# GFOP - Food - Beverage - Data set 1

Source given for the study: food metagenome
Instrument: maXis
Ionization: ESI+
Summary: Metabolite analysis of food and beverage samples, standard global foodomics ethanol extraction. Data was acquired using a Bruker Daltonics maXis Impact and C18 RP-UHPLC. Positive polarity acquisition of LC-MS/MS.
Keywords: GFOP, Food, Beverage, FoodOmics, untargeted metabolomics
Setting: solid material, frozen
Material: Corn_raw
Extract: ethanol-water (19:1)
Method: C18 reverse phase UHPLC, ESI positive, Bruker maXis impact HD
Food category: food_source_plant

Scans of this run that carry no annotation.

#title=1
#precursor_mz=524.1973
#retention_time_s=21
n                    M/Z                  RelativeIntensity
==============================================================
1                    182.0807             100
2                    165.0542             91
3                    136.0751             73
4                    183.0838             12
5                    123.0435             11
6                    147.0437             10
7                    166.0575             9
8                    137.0786             8
9                    119.0486             5
END

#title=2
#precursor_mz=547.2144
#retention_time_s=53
n                    M/Z                  RelativeIntensity
==============================================================
1                    188.0703             100
2                    205.0962             21
3                    189.0730             12
4                    146.0582             7
5                    206.1006             5
6                    159.0935             5
END

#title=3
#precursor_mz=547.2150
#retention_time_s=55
n                    M/Z                  RelativeIntensity
==============================================================
1                    188.0704             100
2                    205.0974             27
3                    189.0737             15
4                    146.0600             10
5                    144.0793             4
END

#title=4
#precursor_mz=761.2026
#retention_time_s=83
n                    M/Z                  RelativeIntensity
==============================================================
1                    392.0949             100
2                    393.0993             17
3                    208.0605             10
4                    370.1139             6
END

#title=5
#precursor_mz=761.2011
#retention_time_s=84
n                    M/Z                  RelativeIntensity
==============================================================
1                    392.0958             100
2                    393.0979             18
3                    208.0600             11
4                    370.1143             5
5                    426.0697             5
6                    162.0536             5
7                    190.0497             4
END

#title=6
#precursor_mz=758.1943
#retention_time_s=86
n                    M/Z                  RelativeIntensity
==============================================================
1                    392.0960             100
2                    208.0603             41
3                    370.1137             32
4                    393.0988             15
5                    190.0499             10
6                    162.0550             9
7                    371.1181             6
8                    426.0716             4
9                    209.0668             4
10                   408.0579             4
END

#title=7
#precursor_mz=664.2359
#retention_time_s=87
n                    M/Z                  RelativeIntensity
==============================================================
1                    622.0295             100
2                    295.1289             98
3                    166.0861             69
4                    120.0798             20
5                    296.1330             14
6                    278.1011             11
7                    623.0316             11
8                    167.0890             8
9                    232.0932             7
10                   130.0481             5
END

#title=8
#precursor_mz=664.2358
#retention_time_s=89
n                    M/Z                  RelativeIntensity
==============================================================
1                    622.0302             100
2                    295.1293             98
3                    166.0864             88
4                    120.0809             23
5                    296.1309             13
6                    278.1012             13
7                    623.0343             9
8                    167.0877             8
9                    232.0955             6
10                   540.0099             5
END

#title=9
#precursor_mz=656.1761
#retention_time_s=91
n                    M/Z                  RelativeIntensity
==============================================================
1                    287.0696             100
2                    189.0325             54
3                    269.0596             34
4                    140.0160             30
5                    208.0622             23
6                    288.0720             14
7                    166.0305             10
8                    126.0549             9
9                    190.0396             7
10                   162.0532             7
END

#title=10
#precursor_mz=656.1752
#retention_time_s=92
n                    M/Z                  RelativeIntensity
==============================================================
1                    287.0692             100
2                    189.0325             67
3                    269.0599             50
4                    140.0161             42
5                    208.0591             29
6                    288.0707             17
7                    166.0320             13
8                    162.0532             13
9                    370.1130             12
10                   184.0540             10
END

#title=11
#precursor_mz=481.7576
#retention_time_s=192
n                    M/Z                  RelativeIntensity
==============================================================
1                    225.0746             100
2                    130.0643             50
3                    244.1297             14
4                    176.0716             12
5                    147.0781             12
6                    110.0713             8
7                    226.0818             8
8                    155.0771             6
9                    377.2280             5
10                   252.1035             5
END

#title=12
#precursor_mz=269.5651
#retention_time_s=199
n                    M/Z                  RelativeIntensity
==============================================================
1                    130.0644             100
2                    128.9870             11
3                    131.0668             11
4                    98.9746              8
5                    189.0046             8
6                    110.9721             8
7                    146.9942             6
8                    170.9984             6
9                    219.0172             6
10                   201.0064             6
END

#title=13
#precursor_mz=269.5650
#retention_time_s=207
n                    M/Z                  RelativeIntensity
==============================================================
1                    130.0643             100
2                    98.9753              12
3                    146.9961             11
4                    128.9852             8
5                    110.9748             8
6                    131.0673             8
7                    158.9983             6
8                    116.9850             5
9                    219.0184             5
10                   189.0051             4
END

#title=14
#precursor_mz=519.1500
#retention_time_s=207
n                    M/Z                  RelativeIntensity
==============================================================
1                    360.1055             100
2                    130.0645             76
3                    172.0754             23
4                    320.1122             22
5                    292.1171             17
6                    176.0696             14
7                    361.1087             14
8                    357.0974             10
9                    131.0674             9
10                   127.0387             9
END

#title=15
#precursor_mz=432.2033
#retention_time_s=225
n                    M/Z                  RelativeIntensity
==============================================================
1                    355.1172             100
2                    343.1187             33
3                    373.1264             27
4                    356.1220             19
5                    226.1195             15
6                    283.0985             14
7                    268.0743             12
8                    311.0906             12
9                    344.1211             11
10                   279.1018             10
END

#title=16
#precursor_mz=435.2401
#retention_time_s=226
n                    M/Z                  RelativeIntensity
==============================================================
1                    201.0545             100
2                    323.0909             73
3                    256.0607             64
4                    422.1610             30
5                    298.1082             20
6                    291.0661             17
7                    296.1032             9
8                    202.0562             7
9                    315.1340             6
10                   394.1663             6
END

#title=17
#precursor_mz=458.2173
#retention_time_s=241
n                    M/Z                  RelativeIntensity
==============================================================
1                    381.1338             100
2                    399.1440             41
3                    382.1354             28
4                    369.1334             25
5                    309.1116             10
6                    366.1120             9
7                    400.1460             9
8                    277.0861             6
9                    383.1420             4
10                   458.2192             4
END

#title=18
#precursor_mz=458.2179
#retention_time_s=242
n                    M/Z                  RelativeIntensity
==============================================================
1                    381.1331             100
2                    399.1452             36
3                    369.1345             23
4                    382.1377             20
5                    309.1143             10
6                    370.1367             9
7                    400.1496             9
8                    366.1139             8
9                    207.0651             7
10                   175.0374             5
END

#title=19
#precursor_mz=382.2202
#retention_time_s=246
n                    M/Z                  RelativeIntensity
==============================================================
1                    183.1496             100
2                    156.1380             69
3                    239.0735             17
4                    184.1553             16
5                    197.0261             11
6                    72.0822              7
7                    205.1308             6
8                    157.1419             5
END

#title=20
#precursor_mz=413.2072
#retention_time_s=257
n                    M/Z                  RelativeIntensity
==============================================================
1                    325.1085             100
2                    265.0864             68
3                    293.0804             65
4                    307.0954             58
5                    201.0533             32
6                    326.1100             22
7                    233.0593             18
8                    292.0721             18
9                    297.1113             16
10                   294.0846             16
END

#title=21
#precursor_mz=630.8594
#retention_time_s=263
n                    M/Z                  RelativeIntensity
==============================================================
1                    133.0868             100
2                    437.2459             36
3                    89.0595              33
4                    177.1094             28
5                    111.0434             26
6                    481.2580             24
7                    137.0607             22
8                    207.0681             22
9                    287.1434             18
10                   525.2960             17
END

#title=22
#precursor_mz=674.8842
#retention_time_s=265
n                    M/Z                  RelativeIntensity
==============================================================
1                    133.0837             100
2                    177.1109             43
3                    89.0593              40
4                    349.1811             30
5                    437.2328             30
6                    481.2589             29
7                    261.1325             25
8                    393.2075             24
9                    155.0691             22
10                   403.1612             21
END

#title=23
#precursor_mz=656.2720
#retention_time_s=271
n                    M/Z                  RelativeIntensity
==============================================================
1                    195.0648             100
2                    207.0654             55
3                    656.2700             25
4                    597.1968             19
5                    179.0703             16
6                    403.1393             14
7                    147.0430             12
8                    196.0681             10
9                    208.0694             8
10                   151.0389             8
END

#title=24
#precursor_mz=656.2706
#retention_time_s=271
n                    M/Z                  RelativeIntensity
==============================================================
1                    195.0650             100
2                    207.0651             52
3                    656.2686             19
4                    147.0439             16
5                    179.0697             13
6                    403.1384             12
7                    196.0684             11
8                    597.1968             11
9                    208.0670             7
10                   151.0383             7
END

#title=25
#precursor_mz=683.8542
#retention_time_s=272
n                    M/Z                  RelativeIntensity
==============================================================
1                    460.1755             100
2                    460.6775             83
3                    461.1783             30
4                    177.0547             11
5                    130.0651             10
6                    461.6796             8
7                    462.1760             7
8                    225.0753             5
9                    248.1280             5
10                   219.1477             5
END

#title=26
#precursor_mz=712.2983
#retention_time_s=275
n                    M/Z                  RelativeIntensity
==============================================================
1                    221.0804             100
2                    207.0649             29
3                    222.0840             19
4                    709.1958             15
5                    177.0545             13
6                    712.2947             11
7                    209.0794             10
8                    653.2285             10
9                    710.2037             10
END

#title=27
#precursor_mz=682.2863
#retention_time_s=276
n                    M/Z                  RelativeIntensity
==============================================================
1                    221.0805             100
2                    207.0651             28
3                    682.2869             15
4                    222.0838             13
5                    623.2115             13
6                    179.0698             11
7                    147.0437             9
8                    624.2158             5
9                    403.1401             5
10                   177.0545             4
END

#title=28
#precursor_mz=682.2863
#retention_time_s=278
n                    M/Z                  RelativeIntensity
==============================================================
1                    221.0802             100
2                    207.0651             27
3                    682.2867             18
4                    623.2121             17
5                    222.0841             13
6                    179.0701             8
7                    147.0432             7
8                    624.2175             5
9                    177.0541             5
END

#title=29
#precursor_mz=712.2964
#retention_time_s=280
n                    M/Z                  RelativeIntensity
==============================================================
1                    251.0911             100
2                    207.0648             21
3                    252.0943             14
4                    712.2975             14
5                    179.0705             7
6                    147.0438             5
7                    403.1402             4
END

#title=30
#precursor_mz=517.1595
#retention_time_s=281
n                    M/Z                  RelativeIntensity
==============================================================
1                    517.1588             100
2                    130.0637             11
3                    177.0555             4
4                    131.0661             3
5                    353.2245             3
6                    342.0986             2
7                    316.0551             2
8                    130.0165             1
9                    427.1284             1
END

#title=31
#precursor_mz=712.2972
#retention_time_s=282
n                    M/Z                  RelativeIntensity
==============================================================
1                    251.0908             100
2                    709.1941             75
3                    710.1975             36
4                    207.0656             22
5                    421.1091             18
6                    252.0957             15
7                    403.0963             14
8                    712.2958             13
9                    179.0697             10
10                   465.1493             8
END

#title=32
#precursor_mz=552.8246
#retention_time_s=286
n                    M/Z                  RelativeIntensity
==============================================================
1                    193.0963             100
2                    136.0764             85
3                    221.0905             32
4                    86.0972              27
5                    514.3705             23
6                    288.2025             23
7                    401.2873             23
8                    240.0967             18
9                    243.1325             17
10                   194.0987             15
END

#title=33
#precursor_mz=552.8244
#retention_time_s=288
n                    M/Z                  RelativeIntensity
==============================================================
1                    193.0968             100
2                    136.0750             94
3                    401.2880             28
4                    514.3720             22
5                    288.2020             21
6                    86.0971              18
7                    221.0923             18
8                    271.1764             17
9                    258.1060             17
10                   371.1938             14
END

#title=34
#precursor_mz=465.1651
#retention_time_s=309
n                    M/Z                  RelativeIntensity
==============================================================
1                    130.0648             100
2                    226.0868             26
3                    131.0689             12
4                    463.1819             6
5                    371.2018             5
END

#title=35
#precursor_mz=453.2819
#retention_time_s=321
n                    M/Z                  RelativeIntensity
==============================================================
1                    453.2826             100
2                    177.0549             15
3                    145.0288             10
4                    351.2540             8
5                    393.2633             7
6                    375.2525             6
7                    149.0596             6
8                    451.2718             6
9                    189.0087             4
END

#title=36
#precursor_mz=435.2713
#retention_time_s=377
n                    M/Z                  RelativeIntensity
==============================================================
1                    119.0853             100
2                    135.0792             61
3                    435.2688             55
4                    107.0874             30
5                    303.1226             20
6                    91.0564              18
7                    136.0846             16
8                    333.2402             12
END

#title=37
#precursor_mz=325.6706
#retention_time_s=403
n                    M/Z                  RelativeIntensity
==============================================================
1                    184.0721             100
2                    240.0987             67
3                    125.0001             45
4                    319.1924             44
5                    181.0252             24
6                    86.0978              17
7                    198.9667             16
8                    104.1073             15
9                    149.0139             14
10                   280.1469             13
END

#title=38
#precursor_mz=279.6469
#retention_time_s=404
n                    M/Z                  RelativeIntensity
==============================================================
1                    184.0725             100
2                    125.0005             78
3                    216.9785             37
4                    180.9575             33
5                    198.9654             32
6                    104.1052             25
7                    172.9511             24
8                    154.9421             23
9                    86.0968              21
10                   240.0991             19
END

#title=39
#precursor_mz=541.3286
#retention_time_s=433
n                    M/Z                  RelativeIntensity
==============================================================
1                    485.2633             100
2                    539.3188             76
3                    104.1071             51
4                    339.2885             22
5                    146.9814             16
6                    486.2670             16
7                    541.3294             11
8                    504.3439             11
9                    184.0724             10
10                   475.2171             7
END

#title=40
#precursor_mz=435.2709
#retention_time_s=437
n                    M/Z                  RelativeIntensity
==============================================================
1                    347.1835             100
2                    195.0634             20
3                    348.1870             16
4                    182.0521             12
5                    349.1835             6
6                    251.1235             5
END

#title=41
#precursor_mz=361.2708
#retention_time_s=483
n                    M/Z                  RelativeIntensity
==============================================================
1                    361.2706             100
2                    198.1265             32
3                    116.9855             18
4                    98.9761              11
5                    189.1198             9
6                    177.1241             8
7                    358.7635             7
8                    134.9977             7
9                    203.0553             7
10                   81.0684              6
END

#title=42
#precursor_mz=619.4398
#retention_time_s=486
n                    M/Z                  RelativeIntensity
==============================================================
1                    619.4395             100
2                    540.0058             51
3                    558.0164             16
4                    477.9905             15
5                    393.9695             10
6                    475.9946             9
7                    455.9851             8
8                    415.9730             6
9                    413.9759             6
10                   331.9533             5
END

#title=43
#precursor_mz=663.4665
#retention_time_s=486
n                    M/Z                  RelativeIntensity
==============================================================
1                    663.4663             100
2                    283.2630             19
3                    622.0266             7
4                    184.0743             7
5                    133.0840             3
6                    337.2095             3
7                    284.2664             3
END

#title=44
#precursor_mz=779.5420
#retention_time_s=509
n                    M/Z                  RelativeIntensity
==============================================================
1                    184.0727             100
2                    401.2675             10
END

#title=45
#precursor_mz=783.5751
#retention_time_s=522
n                    M/Z                  RelativeIntensity
==============================================================
1                    403.2818             100
2                    184.0728             39
3                    404.2852             27
4                    400.2734             4
END

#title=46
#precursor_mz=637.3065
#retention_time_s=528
n                    M/Z                  RelativeIntensity
==============================================================
1                    581.2429             100
2                    393.0867             37
3                    637.3065             36
4                    582.2460             31
5                    525.1807             30
6                    337.0235             19
7                    634.3912             15
8                    526.1817             12
9                    147.1152             9
10                   635.3968             9
END

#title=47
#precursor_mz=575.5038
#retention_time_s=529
n                    M/Z                  RelativeIntensity
==============================================================
1                    575.5022             100
2                    239.2369             18
3                    95.0872              17
4                    109.1018             14
5                    263.2387             13
6                    163.1468             7
7                    135.1180             6
8                    83.0856              6
9                    123.1165             6
10                   112.1225             5
END

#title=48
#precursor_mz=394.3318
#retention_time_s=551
n                    M/Z                  RelativeIntensity
==============================================================
1                    394.3314             100
2                    124.0387             66
3                    142.0497             30
4                    376.3226             10
5                    121.0506             6
6                    377.3253             5
7                    125.0435             4
8                    126.0534             3
9                    143.0530             3
END

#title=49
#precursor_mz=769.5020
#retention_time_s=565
n                    M/Z                  RelativeIntensity
==============================================================
1                    195.0028             100
2                    629.5518             60
3                    184.0727             34
4                    769.4963             31
5                    575.5007             23
6                    630.5502             17
7                    311.2951             12
8                    576.5103             11
9                    597.4856             11
10                   603.5378             7
END

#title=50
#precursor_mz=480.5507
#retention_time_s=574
n                    M/Z                  RelativeIntensity
==============================================================
1                    480.5503             100
2                    311.2926             6
END

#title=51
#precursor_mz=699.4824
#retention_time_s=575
n                    M/Z                  RelativeIntensity
==============================================================
1                    384.3276             100
2                    401.3528             48
3                    665.5999             47
4                    599.4990             40
5                    385.3314             19
6                    601.5160             17
7                    600.5098             16
8                    666.5911             15
9                    355.2974             12
10                   402.3556             10
END

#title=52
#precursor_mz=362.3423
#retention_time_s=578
n                    M/Z                  RelativeIntensity
==============================================================
1                    362.3418             100
2                    203.0486             10
3                    95.0853              7
4                    154.1205             5
5                    95.0443              5
END

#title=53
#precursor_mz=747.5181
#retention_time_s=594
n                    M/Z                  RelativeIntensity
==============================================================
1                    575.5035             100
2                    184.0729             92
3                    603.5347             84
4                    604.5385             43
5                    576.5080             42
6                    263.2372             11
7                    605.5443             10
8                    337.2737             10
9                    577.5089             8
10                   185.0758             6
END

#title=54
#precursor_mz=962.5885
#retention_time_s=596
n                    M/Z                  RelativeIntensity
==============================================================
1                    962.5900             100
2                    681.3471             5
3                    683.3596             4
4                    682.3508             2
5                    684.3700             2
6                    335.2603             2
7                    337.2719             1
8                    833.4714             1
END

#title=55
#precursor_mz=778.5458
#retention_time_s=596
n                    M/Z                  RelativeIntensity
==============================================================
1                    184.0728             100
2                    337.2736             21
3                    335.2576             19
4                    185.0761             9
5                    615.4976             7
6                    261.2206             5
7                    778.5397             5
8                    338.2771             5
9                    597.4882             4
END

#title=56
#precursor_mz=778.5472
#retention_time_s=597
n                    M/Z                  RelativeIntensity
==============================================================
1                    184.0727             100
2                    335.2580             22
3                    337.2737             22
4                    185.0765             10
5                    615.4985             7
6                    261.2213             7
7                    597.4864             6
8                    336.2616             6
9                    338.2759             5
10                   186.0780             4
END

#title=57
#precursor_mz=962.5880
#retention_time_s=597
n                    M/Z                  RelativeIntensity
==============================================================
1                    962.5888             100
2                    681.3460             7
3                    683.3584             6
4                    684.3675             2
5                    335.2594             1
6                    682.3525             1
7                    337.2677             1
8                    799.5391             1
9                    338.2706             1
END

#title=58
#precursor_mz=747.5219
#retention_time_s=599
n                    M/Z                  RelativeIntensity
==============================================================
1                    575.5039             100
2                    603.5346             78
3                    184.0729             72
4                    576.5071             49
5                    604.5356             33
6                    263.2392             9
7                    605.5414             8
8                    577.5105             8
9                    313.2735             7
10                   109.1014             7
END

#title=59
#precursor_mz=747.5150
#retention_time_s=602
n                    M/Z                  RelativeIntensity
==============================================================
1                    575.5034             100
2                    184.0731             86
3                    603.5349             77
4                    604.5394             31
5                    576.5062             31
6                    605.5430             9
7                    577.5115             8
8                    239.2370             7
9                    337.2747             7
10                   263.2362             7
END

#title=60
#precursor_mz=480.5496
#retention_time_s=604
n                    M/Z                  RelativeIntensity
==============================================================
1                    480.5496             100
2                    477.3586             3
3                    478.3304             3
4                    184.0750             2
END

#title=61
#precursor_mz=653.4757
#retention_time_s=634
n                    M/Z                  RelativeIntensity
==============================================================
1                    653.4755             100
2                    317.2054             16
3                    373.2335             8
4                    337.2702             5
5                    318.2121             3
END

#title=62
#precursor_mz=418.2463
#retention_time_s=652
n                    M/Z                  RelativeIntensity
==============================================================
1                    151.0749             100
2                    416.3642             25
3                    191.1072             23
4                    152.0812             18
5                    150.0673             18
END

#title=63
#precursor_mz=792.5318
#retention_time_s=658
n                    M/Z                  RelativeIntensity
==============================================================
1                    792.5319             100
2                    184.0731             45
3                    789.5487             27
4                    535.2870             25
5                    790.5522             18
6                    511.2882             15
7                    185.0765             12
8                    615.4950             7
9                    536.2903             6
10                   186.0793             6
END

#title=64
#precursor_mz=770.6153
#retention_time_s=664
n                    M/Z                  RelativeIntensity
==============================================================
1                    262.2527             100
2                    184.0734             57
3                    572.5413             24
4                    263.2557             21
5                    590.5508             18
6                    280.2603             12
7                    250.2552             12
8                    573.5419             10
9                    591.5549             10
10                   753.6069             7
END

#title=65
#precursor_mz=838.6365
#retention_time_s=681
n                    M/Z                  RelativeIntensity
==============================================================
1                    838.6373             100
2                    782.5673             1
END

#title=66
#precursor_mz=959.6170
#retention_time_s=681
n                    M/Z                  RelativeIntensity
==============================================================
1                    959.6176             100
2                    283.2630             41
3                    284.2685             8
4                    793.5466             7
5                    133.0850             4
6                    871.5582             3
7                    957.1517             3
8                    89.0592              3
9                    957.6522             3
10                   872.0631             3
END

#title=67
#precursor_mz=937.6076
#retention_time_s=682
n                    M/Z                  RelativeIntensity
==============================================================
1                    937.6061             100
2                    283.2635             42
3                    284.2651             7
4                    850.0591             3
5                    481.2670             2
6                    285.2646             2
END

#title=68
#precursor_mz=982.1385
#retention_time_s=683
n                    M/Z                  RelativeIntensity
==============================================================
1                    982.1320             100
2                    283.2652             40
3                    894.0740             10
4                    284.2657             9
5                    894.5771             6
6                    815.5248             5
7                    893.5811             4
8                    979.1609             3
END

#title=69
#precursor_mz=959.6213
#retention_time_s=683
n                    M/Z                  RelativeIntensity
==============================================================
1                    959.6224             100
2                    283.2630             30
3                    872.0681             7
4                    284.2663             7
5                    793.5425             6
6                    872.5754             5
7                    794.5464             5
8                    957.1469             5
9                    957.6375             3
10                   871.5721             3
END

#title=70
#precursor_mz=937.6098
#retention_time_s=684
n                    M/Z                  RelativeIntensity
==============================================================
1                    937.6064             100
2                    283.2617             30
3                    284.2651             8
4                    850.0530             5
5                    133.0862             3
6                    849.5555             2
7                    850.5495             2
END

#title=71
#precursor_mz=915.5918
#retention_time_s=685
n                    M/Z                  RelativeIntensity
==============================================================
1                    915.5925             100
2                    283.2622             36
3                    284.2661             4
4                    828.0472             4
5                    133.0867             3
6                    437.2424             2
7                    913.6248             1
END

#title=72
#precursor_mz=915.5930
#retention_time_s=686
n                    M/Z                  RelativeIntensity
==============================================================
1                    915.5956             100
2                    283.2622             40
3                    284.2667             4
4                    828.0451             3
5                    828.5355             3
6                    827.5422             2
7                    850.0538             2
8                    913.6136             2
9                    239.2374             2
10                   133.0843             2
END

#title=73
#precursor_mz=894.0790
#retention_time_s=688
n                    M/Z                  RelativeIntensity
==============================================================
1                    894.0811             100
2                    283.2647             30
3                    284.2666             6
4                    806.0239             2
5                    891.6997             2
6                    806.5289             2
7                    455.3363             1
8                    327.2893             1
END

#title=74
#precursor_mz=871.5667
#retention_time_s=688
n                    M/Z                  RelativeIntensity
==============================================================
1                    871.5673             100
2                    283.2625             29
3                    284.2669             8
4                    239.2348             2
5                    808.5837             2
6                    593.2666             2
7                    869.0923             2
8                    109.1022             1
9                    869.5591             1
END

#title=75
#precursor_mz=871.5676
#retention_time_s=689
n                    M/Z                  RelativeIntensity
==============================================================
1                    871.5657             100
2                    283.2648             25
3                    284.2688             7
4                    802.5394             3
5                    593.2804             2
6                    808.5829             2
7                    784.0162             2
8                    869.0865             2
9                    785.5620             2
10                   805.5337             2
END

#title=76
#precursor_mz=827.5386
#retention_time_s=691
n                    M/Z                  RelativeIntensity
==============================================================
1                    827.5414             100
2                    283.2619             28
3                    284.2700             5
4                    825.5926             2
END

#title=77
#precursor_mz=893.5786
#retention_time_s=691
n                    M/Z                  RelativeIntensity
==============================================================
1                    893.5790             100
2                    283.2630             30
3                    806.0255             14
4                    805.5275             9
5                    806.5336             8
6                    284.2696             6
7                    807.0314             6
8                    828.0565             5
9                    891.7018             4
END

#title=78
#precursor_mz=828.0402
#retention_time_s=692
n                    M/Z                  RelativeIntensity
==============================================================
1                    828.0433             100
2                    283.2635             26
3                    284.2680             7
4                    239.2370             2
END

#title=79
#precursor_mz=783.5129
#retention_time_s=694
n                    M/Z                  RelativeIntensity
==============================================================
1                    184.0729             100
2                    783.5178             30
3                    780.5634             10
4                    146.9808             9
5                    723.4930             8
6                    599.5041             7
7                    185.0756             6
8                    283.2634             5
9                    724.4974             5
END

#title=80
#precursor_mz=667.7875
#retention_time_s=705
n                    M/Z                  RelativeIntensity
==============================================================
1                    667.7854             100
2                    496.2705             8
3                    608.3881             7
4                    563.3788             6
5                    552.3392             5
6                    438.2882             5
7                    467.8087             5
END

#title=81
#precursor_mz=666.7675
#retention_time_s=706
n                    M/Z                  RelativeIntensity
==============================================================
1                    666.7687             100
2                    551.3293             48
3                    495.2658             46
4                    439.2045             26
5                    552.3356             25
6                    496.2674             22
7                    608.3922             16
8                    663.4600             16
9                    365.1078             15
10                   409.2689             13
END

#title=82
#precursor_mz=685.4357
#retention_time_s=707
n                    M/Z                  RelativeIntensity
==============================================================
1                    685.4359             100
2                    553.3313             1
END

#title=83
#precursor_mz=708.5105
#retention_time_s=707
n                    M/Z                  RelativeIntensity
==============================================================
1                    607.3912             100
2                    663.4538             89
3                    551.3268             77
4                    495.2671             66
5                    608.3947             44
6                    664.4575             43
7                    552.3323             36
8                    496.2701             18
9                    439.2021             11
10                   665.4594             8
END

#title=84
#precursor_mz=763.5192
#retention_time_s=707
n                    M/Z                  RelativeIntensity
==============================================================
1                    184.0732             100
2                    101.0706             77
3                    760.5864             11
4                    164.0078             8
5                    621.4849             7
6                    185.0762             7
7                    761.5931             6
8                    719.4656             6
9                    599.5101             5
10                   622.4904             4
END

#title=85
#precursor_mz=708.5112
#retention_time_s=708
n                    M/Z                  RelativeIntensity
==============================================================
1                    607.3917             100
2                    663.4541             96
3                    551.3281             89
4                    495.2667             64
5                    664.4581             43
6                    608.3939             42
7                    552.3313             36
8                    496.2696             21
9                    439.2042             11
10                   609.3969             9
END

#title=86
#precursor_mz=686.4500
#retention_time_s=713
n                    M/Z                  RelativeIntensity
==============================================================
1                    686.4495             100
2                    670.7853             6
3                    452.2915             5
4                    423.2622             4
5                    533.3270             4
6                    418.2455             4
7                    683.4384             4
8                    475.2871             3
9                    510.3176             3
10                   481.2976             3
END

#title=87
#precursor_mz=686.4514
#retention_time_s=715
n                    M/Z                  RelativeIntensity
==============================================================
1                    686.4518             100
2                    283.2641             7
3                    671.1149             5
4                    533.3282             4
5                    568.3711             4
6                    475.2869             3
7                    569.3771             3
8                    683.4236             3
9                    423.2667             3
END

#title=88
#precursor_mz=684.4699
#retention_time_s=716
n                    M/Z                  RelativeIntensity
==============================================================
1                    591.3716             100
2                    452.2854             72
3                    671.1153             69
4                    283.2658             58
5                    616.4995             54
6                    671.4539             52
7                    670.7972             52
8                    533.3397             48
END

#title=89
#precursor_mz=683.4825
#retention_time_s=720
n                    M/Z                  RelativeIntensity
==============================================================
1                    615.4963             100
2                    616.4986             55
3                    283.2610             8
4                    617.5068             7
5                    409.7693             4
6                    618.5186             4
7                    495.2630             4
END

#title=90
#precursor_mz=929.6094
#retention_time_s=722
n                    M/Z                  RelativeIntensity
==============================================================
1                    929.6077             100
2                    283.2641             13
3                    311.2946             11
4                    312.2899             2
END

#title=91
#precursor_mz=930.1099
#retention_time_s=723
n                    M/Z                  RelativeIntensity
==============================================================
1                    930.1110             100
2                    311.2932             16
3                    283.2601             12
4                    312.2981             4
5                    284.2689             3
6                    133.0893             3
7                    866.6769             2
END

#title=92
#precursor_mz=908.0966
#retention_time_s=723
n                    M/Z                  RelativeIntensity
==============================================================
1                    908.0979             100
2                    311.2951             9
3                    283.2645             9
4                    284.2625             4
5                    312.3037             3
6                    905.6286             3
7                    905.1193             2
8                    239.2306             2
END

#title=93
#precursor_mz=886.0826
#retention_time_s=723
n                    M/Z                  RelativeIntensity
==============================================================
1                    886.0820             100
2                    283.2644             15
3                    311.2921             15
4                    284.2652             4
5                    312.2946             2
END

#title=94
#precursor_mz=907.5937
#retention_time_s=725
n                    M/Z                  RelativeIntensity
==============================================================
1                    907.5963             100
2                    311.2943             16
3                    283.2644             14
4                    312.2992             5
5                    284.2650             2
6                    905.1087             2
7                    305.1534             1
8                    841.5585             1
9                    437.2246             1
END

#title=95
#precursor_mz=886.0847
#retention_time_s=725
n                    M/Z                  RelativeIntensity
==============================================================
1                    886.0847             100
2                    283.2638             14
3                    311.2943             12
4                    312.3004             3
5                    284.2651             2
6                    883.6334             1
END

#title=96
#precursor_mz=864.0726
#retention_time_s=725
n                    M/Z                  RelativeIntensity
==============================================================
1                    864.0713             100
2                    311.2923             14
3                    283.2640             11
4                    284.2632             4
5                    312.2983             2
END

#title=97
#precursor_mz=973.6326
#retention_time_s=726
n                    M/Z                  RelativeIntensity
==============================================================
1                    973.6349             100
2                    886.0861             26
3                    885.5803             18
4                    311.2955             17
5                    886.5914             16
6                    283.2629             16
7                    887.0870             9
8                    887.5891             4
9                    908.0891             3
10                   284.2719             3
END

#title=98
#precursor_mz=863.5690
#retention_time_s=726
n                    M/Z                  RelativeIntensity
==============================================================
1                    863.5691             100
2                    283.2633             14
3                    311.2949             13
4                    284.2666             4
5                    312.3019             2
6                    861.5987             1
END

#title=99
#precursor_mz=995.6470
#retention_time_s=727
n                    M/Z                  RelativeIntensity
==============================================================
1                    995.6488             100
2                    908.0883             48
3                    908.5934             29
4                    907.5958             26
5                    311.2939             22
6                    909.0984             15
7                    283.2662             14
8                    930.6125             6
9                    909.5940             6
10                   284.2643             6
END

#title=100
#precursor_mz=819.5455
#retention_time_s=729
n                    M/Z                  RelativeIntensity
==============================================================
1                    819.5424             100
2                    311.2931             12
3                    283.2632             11
4                    312.2980             2
END

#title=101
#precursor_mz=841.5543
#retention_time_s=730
n                    M/Z                  RelativeIntensity
==============================================================
1                    841.5569             100
2                    311.2935             11
3                    283.2617             8
4                    312.2991             2
5                    284.2611             1
6                    646.6102             1
END

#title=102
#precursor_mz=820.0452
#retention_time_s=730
n                    M/Z                  RelativeIntensity
==============================================================
1                    820.0476             100
2                    311.2913             12
3                    283.2601             10
4                    655.5454             5
5                    187.0358             3
6                    312.3029             3
7                    284.2669             3
END

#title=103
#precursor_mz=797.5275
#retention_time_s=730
n                    M/Z                  RelativeIntensity
==============================================================
1                    797.5297             100
2                    311.2954             8
3                    184.0728             4
4                    283.2643             4
5                    312.2993             4
END

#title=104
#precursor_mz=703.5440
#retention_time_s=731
n                    M/Z                  RelativeIntensity
==============================================================
1                    703.5461             100
2                    321.2410             15
3                    615.4973             9
4                    447.3070             7
5                    641.5134             4
6                    701.5375             4
7                    449.3292             4
8                    616.4974             4
9                    293.2086             4
10                   447.2665             3
END

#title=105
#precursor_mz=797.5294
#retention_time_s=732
n                    M/Z                  RelativeIntensity
==============================================================
1                    797.5296             100
2                    283.2589             10
3                    311.2948             6
4                    619.4757             5
END

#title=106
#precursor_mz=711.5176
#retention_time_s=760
n                    M/Z                  RelativeIntensity
==============================================================
1                    643.5250             100
2                    644.5343             37
3                    645.5296             9
4                    709.5529             7
END

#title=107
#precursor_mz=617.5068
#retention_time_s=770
n                    M/Z                  RelativeIntensity
==============================================================
1                    617.5151             100
2                    540.0056             54
END

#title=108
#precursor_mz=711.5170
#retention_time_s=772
n                    M/Z                  RelativeIntensity
==============================================================
1                    643.5256             100
2                    644.5298             44
3                    645.5334             13
END
